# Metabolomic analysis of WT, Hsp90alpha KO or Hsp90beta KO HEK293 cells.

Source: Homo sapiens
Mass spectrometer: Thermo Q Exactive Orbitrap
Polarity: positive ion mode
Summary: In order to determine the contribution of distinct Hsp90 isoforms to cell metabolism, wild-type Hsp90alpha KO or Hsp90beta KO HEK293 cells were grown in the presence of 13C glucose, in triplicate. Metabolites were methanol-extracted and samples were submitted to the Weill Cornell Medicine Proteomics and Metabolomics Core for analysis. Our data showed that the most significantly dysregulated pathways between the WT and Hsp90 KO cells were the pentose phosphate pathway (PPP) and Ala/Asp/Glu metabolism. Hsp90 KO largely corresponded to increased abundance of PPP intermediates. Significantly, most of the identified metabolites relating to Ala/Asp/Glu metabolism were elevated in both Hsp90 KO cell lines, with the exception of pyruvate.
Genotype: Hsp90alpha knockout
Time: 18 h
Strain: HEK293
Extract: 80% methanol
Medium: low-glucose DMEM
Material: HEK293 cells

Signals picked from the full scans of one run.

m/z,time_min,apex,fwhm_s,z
409.138,12.82,4.9e4,14,-
315.036,12.82,3.7e4,10,-
342.117,12.82,3.2e4,13,-
219.005,12.82,3.1e4,10,-
744.082,12.82,3.1e4,13,-
234.077,12.84,4.8e4,24,-
338.901,12.84,4.6e4,26,-
304.032,12.84,4.2e4,25,-
308.074,12.84,4.0e4,17,-
318.046,12.84,3.3e4,10,-
313.029,12.86,1.2e5,14,-
426.090,12.86,1.0e5,14,-
206.055,12.86,7.6e4,25,-
391.182,12.86,4.7e4,15,-
290.063,12.86,3.2e4,15,-
273.037,12.88,2.5e5,15,1
291.047,12.88,1.3e5,12,-
427.095,12.88,5.2e4,17,-
377.166,12.88,3.5e4,10,-
380.112,12.91,5.4e4,11,-
205.155,12.91,4.9e4,17,-
100.039,12.91,3.0e4,315,-
500.023,12.93,2.9e5,14,1
503.890,12.93,9.4e4,11,-
482.996,12.93,9.1e4,15,-
504.978,12.93,5.2e4,12,-
525.873,12.93,4.7e4,11,-
476.056,12.93,4.6e4,7,-
274.092,12.93,4.2e4,12,-
668.004,12.93,3.2e4,7,-
419.033,12.93,3.2e4,7,-
292.102,12.95,3.9e5,12,1
332.095,12.95,2.6e5,10,1
211.008,12.95,1.8e5,11,-
229.980,12.95,8.7e4,12,-
190.071,12.95,7.2e4,15,-
505.039,12.95,6.4e4,14,-
397.052,12.95,6.3e4,11,-
320.146,12.95,5.6e4,14,-
327.957,12.95,5.5e4,11,-
437.133,12.95,5.2e4,17,-
410.012,12.95,4.1e4,10,-
297.119,12.95,4.1e4,12,-
503.033,12.95,3.9e4,12,-
428.082,12.95,3.9e4,9,-
223.972,12.95,3.4e4,10,-
338.115,12.97,3.5e5,11,1
371.025,12.97,3.2e5,10,1
88.039,12.97,2.8e5,12,-
388.030,12.97,2.2e5,12,1
330.073,12.97,1.7e5,24,-
374.035,12.97,1.1e5,10,-
192.077,12.97,9.0e4,14,-
393.007,12.97,8.2e4,9,-
314.126,12.97,6.2e4,12,-
249.024,12.97,4.3e4,11,-
278.087,12.97,3.9e4,15,-
391.063,12.97,3.0e4,10,-
414.988,12.97,2.9e4,6,-
185.128,12.99,5.9e4,27,-
91.049,12.99,4.5e4,12,-
324.100,12.99,4.2e4,6,-
318.079,12.99,3.4e4,9,-
301.114,12.99,3.0e4,11,-
393.047,12.99,2.9e4,10,-
159.076,12.99,2.8e4,290,-
296.097,13.01,3.7e5,12,1
369.249,13.01,3.7e5,23,-
284.107,13.01,5.7e4,14,-
440.143,13.01,5.2e4,22,-
360.140,13.01,4.2e4,17,-
459.171,13.01,3.4e4,10,-
309.165,13.03,1.7e5,16,1
315.186,13.03,8.3e4,17,-
353.119,13.05,7.4e4,12,-
693.011,13.07,1.6e5,11,1
359.139,13.07,8.7e4,12,-
408.107,13.07,7.5e4,15,-
696.021,13.07,4.6e4,9,-
698.027,13.07,3.5e4,10,-
152.047,13.07,2.9e4,280,-
535.002,13.09,1.1e5,33,-
703.956,13.09,7.2e4,21,-
532.996,13.09,5.8e4,32,-
595.063,13.09,2.8e4,26,-
364.065,13.11,2.3e5,16,1
725.925,13.11,1.1e5,22,1
303.047,13.11,1.1e5,21,-
369.082,13.11,1.0e5,16,-
370.253,13.11,7.8e4,22,-
741.903,13.11,6.6e4,25,-
321.058,13.11,5.9e4,12,-
367.075,13.11,5.5e4,15,-
607.985,13.11,3.9e4,22,-
823.904,13.11,3.4e4,5,-
839.880,13.11,3.2e4,6,-
311.091,13.11,2.9e4,25,-
605.979,13.13,3.0e5,22,-
366.096,13.13,6.6e4,13,-
610.996,13.13,5.8e4,21,-
368.103,13.13,4.8e4,12,-
102.131,13.13,4.0e4,11,-
184.081,13.13,3.2e4,22,-
294.128,13.13,2.9e4,34,-
143.081,13.15,6.0e4,322,-
279.005,13.15,5.8e4,18,-
136.056,13.17,3.9e4,18,-
608.989,13.17,3.4e4,20,-
589.008,13.17,3.3e4,16,-
208.075,13.17,2.8e4,22,-
218.984,13.19,7.6e4,22,-
643.926,13.19,5.8e4,18,-
631.020,13.19,5.3e4,13,-
225.015,13.19,5.1e4,13,-
185.021,13.19,3.9e4,20,-
240.065,13.19,3.3e4,16,-
199.108,13.19,2.8e4,312,-
529.971,13.21,3.6e5,12,1
165.051,13.21,3.1e5,22,1
589.105,13.21,2.7e5,16,-
140.002,13.21,2.3e5,17,-
530.046,13.21,2.3e5,17,-
592.115,13.21,2.1e5,15,-
586.976,13.21,2.1e5,15,1
627.948,13.21,2.0e5,20,1
593.119,13.21,1.9e5,13,1
206.077,13.21,1.8e5,22,-
587.098,13.21,1.7e5,16,1
576.016,13.21,1.6e5,15,1
546.999,13.21,1.4e5,16,1
200.023,13.21,1.4e5,18,-
528.039,13.21,1.4e5,16,1
574.008,13.21,1.2e5,15,1
194.085,13.21,1.1e5,49,-
126.998,13.21,1.1e5,16,-
267.057,13.21,9.9e4,13,-
199.039,13.21,9.6e4,18,-
260.010,13.21,8.4e4,18,-
534.987,13.21,6.3e4,13,-
628.001,13.21,5.1e4,12,-
591.994,13.21,4.8e4,13,-
646.997,13.21,4.7e4,12,-
180.044,13.21,4.7e4,11,-
606.982,13.21,4.6e4,18,-
573.082,13.21,4.5e4,15,-
133.059,13.21,4.2e4,16,-
632.965,13.21,4.2e4,17,-
152.057,13.21,4.0e4,18,-
249.100,13.21,4.0e4,27,-
774.052,13.21,4.0e4,13,-
768.031,13.21,3.6e4,16,-
250.104,13.21,3.3e4,38,-
337.090,13.21,3.0e4,23,-
298.114,13.21,3.0e4,7,-
552.015,13.21,3.0e4,12,-
123.092,13.21,2.8e4,300,-
189.160,13.23,4.1e5,17,1
241.049,13.23,3.6e5,20,1
247.094,13.23,2.8e5,36,-
595.125,13.23,2.8e5,15,1
357.249,13.23,1.6e5,23,1
284.083,13.23,1.4e5,13,-
586.095,13.23,1.4e5,15,-
278.063,13.23,1.3e5,17,-
249.046,13.23,6.6e4,16,-
231.036,13.23,6.2e4,15,-
538.083,13.23,5.7e4,15,-
324.139,13.23,5.6e4,16,-
343.234,13.23,5.3e4,16,-
252.110,13.23,5.2e4,40,-
139.018,13.23,4.9e4,17,-
127.039,13.23,4.3e4,16,-
304.134,13.23,3.4e4,9,-
184.082,13.23,3.0e4,23,-
263.028,13.23,2.9e4,27,-
291.118,13.23,2.9e4,31,-
179.128,13.23,2.8e4,37,-
684.953,13.25,4.0e4,22,-
281.116,13.25,3.2e4,29,-
261.037,13.27,1.4e5,18,-
213.098,13.27,1.1e5,26,-
144.138,13.27,6.3e4,326,-
321.129,13.27,5.1e4,15,-
167.048,13.27,4.4e4,26,-
532.978,13.27,4.2e4,15,-
545.948,13.27,3.8e4,15,-
531.049,13.27,3.8e4,12,-
169.079,13.27,3.3e4,315,-
226.048,13.27,3.2e4,12,-
137.059,13.29,4.1e4,21,-
318.040,13.29,3.8e4,15,-
280.113,13.31,2.9e5,14,-
279.109,13.31,6.6e4,26,-
282.119,13.31,5.1e4,17,-
71.727,13.31,4.0e4,25,-
335.634,13.31,3.1e4,26,-
213.160,13.31,2.9e4,94,-
359.085,13.34,3.0e4,16,-
536.165,13.34,2.9e4,126,-
237.196,13.36,3.2e4,289,-
408.019,13.38,2.7e5,22,1
912.004,13.40,1.6e5,15,1
195.977,13.40,4.9e4,16,-
97.028,13.40,3.8e4,17,-
917.021,13.42,1.1e5,15,1
749.099,13.42,3.8e4,12,-
364.101,13.42,3.6e4,17,-
939.001,13.42,3.5e4,12,-
809.010,13.42,3.2e4,10,-
744.082,13.44,3.3e5,16,1
826.037,13.44,3.5e4,9,-
814.027,13.44,2.8e4,9,-
430.001,13.46,5.9e4,15,1
524.969,13.46,3.9e4,12,-
831.054,13.46,3.4e4,10,-
426.991,13.48,2.6e5,15,1
432.008,13.48,1.2e5,14,-
428.998,13.48,7.9e4,14,-
502.986,13.48,7.4e4,17,-
933.983,13.48,4.4e4,14,-
248.097,13.50,3.4e4,35,-
390.348,13.50,3.2e4,223,-
448.973,13.50,2.9e4,11,-
177.051,13.54,1.3e5,10,-
645.130,13.54,4.1e4,17,-
199.032,13.54,3.6e4,9,-
310.123,13.54,3.5e4,19,-
362.062,13.56,4.8e4,16,-
307.113,13.56,3.0e4,22,-
179.048,13.58,7.0e4,19,-
263.087,13.60,7.1e4,15,-
176.037,13.60,6.7e4,15,-
351.150,13.63,1.5e5,16,1
348.140,13.63,1.1e5,16,-
102.124,13.63,4.4e4,25,-
426.007,13.65,1.2e5,29,-
274.014,13.65,1.1e5,21,-
328.019,13.67,4.1e4,21,-
156.065,13.67,3.0e4,65,-
409.042,13.69,3.9e5,17,1
243.158,13.69,1.9e5,20,2
273.999,13.69,4.3e4,16,-
613.117,13.69,4.0e4,15,-
143.118,13.69,3.0e4,299,-
866.655,13.69,2.9e4,9,-
307.083,13.69,2.8e4,10,-
156.077,13.71,3.2e5,49,-
407.035,13.71,1.9e5,17,1
277.024,13.71,1.2e5,21,-
292.009,13.73,2.7e5,19,-
153.287,13.73,5.3e4,15,-
191.139,13.73,3.8e4,12,-
484.116,13.73,3.4e4,19,-
458.703,13.73,3.1e4,18,-
613.106,13.77,8.1e4,19,-
968.223,13.77,3.5e4,10,2
613.226,13.77,3.2e4,16,-
112.050,13.79,7.8e4,30,-
192.050,13.79,5.9e4,15,-
711.135,13.79,4.8e4,20,-
70.570,13.79,2.8e4,14,-
431.024,13.79,2.8e4,24,-
651.112,13.81,3.8e4,28,-
334.124,13.81,3.1e4,19,-
395.086,13.83,7.3e4,15,-
509.155,13.83,2.9e4,18,-
512.165,13.85,3.3e4,16,-
270.058,13.85,3.2e4,24,-
799.151,13.87,2.9e4,11,-
251.160,13.90,5.3e4,30,-
657.122,13.92,6.0e4,30,1
257.180,13.92,5.8e4,32,-
190.010,13.94,7.5e4,15,-
211.992,13.94,5.6e4,11,-
208.982,13.94,5.0e4,16,-
187.000,13.96,6.8e4,16,-
238.038,13.98,1.7e5,13,-
467.997,13.98,1.3e5,19,1
442.147,14.00,6.6e4,15,-
917.249,14.00,4.2e4,15,-
191.128,14.02,3.3e4,309,-
596.110,14.02,3.1e4,20,-
812.092,14.02,3.0e4,15,-
259.092,14.04,1.4e5,13,1
590.089,14.04,7.2e4,15,-
287.087,14.07,1.0e5,14,-
408.161,14.07,9.2e4,13,1
626.214,14.07,7.8e4,10,1
452.151,14.07,6.2e4,15,-
488.164,14.07,5.2e4,13,-
612.181,14.07,4.3e4,17,-
241.082,14.07,3.6e4,15,-
343.053,14.09,1.4e5,15,1
609.188,14.09,1.3e5,11,1
581.193,14.09,8.0e4,10,1
299.085,14.09,7.2e4,17,-
350.155,14.09,5.7e4,14,-
322.124,14.09,4.0e4,15,-
424.156,14.09,2.8e4,11,-
437.187,14.11,1.2e5,13,1
349.061,14.11,6.7e4,15,-
158.045,14.11,4.3e4,18,-
653.152,14.11,4.0e4,10,-
115.087,14.13,1.8e5,231,-
117.074,14.13,2.8e4,48,-
567.178,14.17,1.5e5,12,1
358.029,14.17,1.1e5,27,-
364.050,14.19,1.3e5,29,-
330.073,14.19,1.1e5,29,-
369.005,14.19,3.5e4,27,-
362.985,14.19,2.9e4,26,-
161.128,14.21,1.8e5,32,1
240.925,14.21,7.4e4,26,-
183.975,14.21,6.3e4,27,-
372.045,14.21,3.4e4,14,-
377.001,14.21,3.2e4,10,-
307.051,14.21,3.1e4,9,-
266.097,14.21,2.9e4,22,-
142.948,14.24,2.1e5,26,-
355.018,14.24,1.2e5,14,-
640.045,14.24,5.8e4,14,-
416.872,14.24,5.0e4,27,-
589.159,14.24,4.8e4,12,-
206.055,14.24,4.1e4,36,-
234.077,14.28,5.3e4,27,-
164.930,14.28,3.5e4,24,-
553.162,14.30,3.8e4,12,-
378.057,14.30,3.3e4,13,-
271.053,14.32,3.0e5,10,1
356.075,14.32,1.9e5,25,1
291.082,14.32,5.4e4,15,-
142.939,14.34,6.4e4,13,-
612.127,14.36,1.0e5,15,1
466.013,14.36,6.4e4,18,-
183.965,14.36,4.8e4,14,-
231.061,14.36,2.9e4,14,-
733.039,14.41,5.0e4,10,-
137.983,14.41,3.0e4,8,-
449.048,14.43,3.5e5,18,-
447.041,14.43,1.9e5,18,1
775.211,14.43,7.9e4,30,1
152.056,14.45,5.9e4,19,-
97.026,14.45,3.2e4,20,-
213.098,14.47,9.9e4,35,-
933.015,14.47,4.4e4,14,1
97.028,14.47,4.0e4,21,-
133.028,14.47,2.8e4,11,-
781.231,14.49,1.1e5,29,1
259.190,14.49,4.9e4,353,-
144.102,14.49,4.5e4,247,-
450.052,14.49,4.5e4,16,-
570.015,14.49,3.5e4,10,-
547.971,14.51,2.2e5,18,1
523.971,14.51,1.2e5,18,1
563.949,14.51,1.1e5,16,1
140.002,14.51,1.1e5,30,-
552.988,14.51,1.0e5,16,1
612.104,14.51,7.2e4,15,-
990.986,14.51,7.2e4,14,1
985.970,14.51,6.8e4,14,1
519.029,14.51,6.5e4,15,-
564.998,14.51,5.9e4,18,-
199.039,14.51,5.1e4,28,-
927.999,14.51,3.8e4,12,-
524.045,14.51,3.6e4,14,-
746.098,14.51,3.0e4,25,-
283.052,14.51,3.0e4,21,-
968.943,14.51,2.8e4,11,-
241.049,14.53,2.2e5,32,1
511.975,14.53,2.2e5,25,-
200.023,14.53,8.9e4,34,-
550.981,14.53,6.3e4,16,1
528.988,14.53,5.7e4,16,-
606.084,14.53,5.4e4,16,-
568.966,14.53,5.3e4,15,-
604.995,14.53,5.3e4,23,-
102.124,14.53,4.0e4,19,-
526.981,14.53,3.5e4,14,-
990.922,14.53,3.2e4,15,-
611.100,14.53,3.0e4,14,-
566.959,14.53,2.9e4,15,-
582.952,14.53,2.9e4,19,-
599.979,14.55,7.8e4,23,-
604.919,14.55,3.7e4,16,-
167.048,14.55,3.1e4,51,-
279.159,14.55,2.8e4,302,-
139.018,14.57,3.3e4,28,-
617.120,14.57,3.1e4,16,-
565.956,14.57,3.1e4,16,-
341.040,14.57,2.9e4,15,-
340.037,14.57,2.8e4,14,-
508.964,14.59,1.3e5,24,-
509.968,14.59,1.1e5,25,1
239.139,14.59,6.4e4,187,-
587.969,14.59,5.0e4,21,-
445.176,14.59,4.3e4,16,-
156.113,14.59,4.1e4,327,-
102.131,14.59,3.7e4,60,-
338.030,14.59,3.2e4,16,-
246.181,14.61,1.3e5,21,1
